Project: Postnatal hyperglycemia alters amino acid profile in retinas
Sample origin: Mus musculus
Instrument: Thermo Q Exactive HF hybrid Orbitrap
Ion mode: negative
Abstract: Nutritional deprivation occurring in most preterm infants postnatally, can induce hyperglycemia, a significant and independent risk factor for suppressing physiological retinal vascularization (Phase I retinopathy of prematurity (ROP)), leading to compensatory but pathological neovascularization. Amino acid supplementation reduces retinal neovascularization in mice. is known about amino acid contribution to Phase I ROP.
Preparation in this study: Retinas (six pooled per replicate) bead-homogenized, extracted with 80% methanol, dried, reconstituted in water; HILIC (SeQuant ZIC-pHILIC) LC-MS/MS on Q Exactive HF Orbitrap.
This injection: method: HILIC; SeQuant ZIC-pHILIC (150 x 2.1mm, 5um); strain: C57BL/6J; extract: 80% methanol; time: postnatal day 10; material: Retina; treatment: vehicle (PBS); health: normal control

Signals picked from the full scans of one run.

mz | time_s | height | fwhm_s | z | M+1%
194.9515 | 1592 | 2.3e4 | 10 | - | -
93.0178 | 1598 | 4.9e4 | 7 | - | -
106.0399 | 1599 | 3.7e4 | 7 | - | -
94.9965 | 1602 | 2.0e4 | 6 | - | -
91.0368 | 1604 | 1.9e4 | 7 | - | -
91.0389 | 1606 | 2.5e4 | 48 | - | -
95.9845 | 1606 | 1.8e4 | 10 | - | -
93.0178 | 1610 | 5.2e4 | 11 | - | -
92.0243 | 1615 | 3.5e4 | 95 | - | -
96.9763 | 1619 | 6.7e4 | 30 | - | -
91.0056 | 1622 | 1.8e4 | 21 | - | -
94.9631 | 1623 | 2.3e4 | 21 | - | -
94.9961 | 1627 | 2.3e4 | 14 | - | -
93.0178 | 1631 | 5.1e4 | 22 | - | -
91.0050 | 1633 | 2.1e4 | 10 | - | -
94.9626 | 1634 | 2.2e4 | 11 | - | -
91.0389 | 1639 | 2.6e4 | 37 | - | -
94.9958 | 1649 | 2.2e4 | 17 | - | -
91.0363 | 1649 | 2.0e4 | 17 | - | -
94.9626 | 1652 | 2.4e4 | 12 | - | -
91.0051 | 1652 | 2.0e4 | 12 | - | -
154.9464 | 1655 | 3.6e4 | 148 | - | -
106.0399 | 1656 | 3.2e4 | 10 | - | -
96.9763 | 1660 | 6.6e4 | 54 | - | -
94.9958 | 1662 | 2.2e4 | 10 | - | -
91.0367 | 1663 | 2.1e4 | 15 | - | -
93.0178 | 1666 | 5.3e4 | 26 | - | -
94.9624 | 1666 | 2.2e4 | 12 | - | -
96.9871 | 1668 | 1.6e4 | 191 | - | -
92.0243 | 1679 | 3.4e4 | 55 | - | -
194.9515 | 1681 | 3.2e4 | 94 | - | -
94.9962 | 1685 | 2.3e4 | 48 | - | -
93.0178 | 1686 | 5.3e4 | 10 | - | -
91.0365 | 1686 | 2.1e4 | 40 | - | -
91.0389 | 1697 | 2.3e4 | 15 | - | -
94.9966 | 1700 | 1.9e4 | 10 | - | -
93.0178 | 1706 | 5.2e4 | 14 | - | -
91.0050 | 1710 | 2.0e4 | 10 | - | -
94.9965 | 1713 | 1.9e4 | 10 | - | -
91.0364 | 1715 | 2.0e4 | 4 | - | -
91.0389 | 1717 | 2.6e4 | 19 | - | -
154.9464 | 1721 | 3.3e4 | 21 | - | -
92.0242 | 1721 | 3.0e4 | 11 | - | -
91.0366 | 1722 | 2.1e4 | 19 | - | -
93.0178 | 1725 | 5.4e4 | 6 | - | -
94.9625 | 1728 | 2.1e4 | 11 | - | -
91.0051 | 1728 | 2.1e4 | 10 | - | -
94.9625 | 1736 | 2.1e4 | 12 | - | -
91.0050 | 1736 | 2.1e4 | 6 | - | -
154.9463 | 1737 | 3.1e4 | 7 | - | -
91.0053 | 1743 | 2.1e4 | 14 | - | -
93.0178 | 1746 | 5.7e4 | 21 | - | -
94.9630 | 1746 | 2.3e4 | 73 | - | -
106.0399 | 1749 | 5.1e4 | 15 | - | -
91.0389 | 1750 | 2.7e4 | 72 | - | -
94.9964 | 1751 | 2.3e4 | 39 | - | -
93.0178 | 1753 | 5.3e4 | 8 | - | -
94.9625 | 1755 | 2.2e4 | 7 | - | -
91.0050 | 1755 | 2.1e4 | 8 | - | -
93.0178 | 1767 | 5.4e4 | 8 | - | -
154.9464 | 1767 | 3.4e4 | 26 | - | -
93.0178 | 1782 | 5.8e4 | 18 | - | -
91.0362 | 1782 | 1.9e4 | 19 | - | -
194.9391 | 1782 | 1.7e4 | 170 | - | -
94.9966 | 1789 | 2.0e4 | 11 | - | -
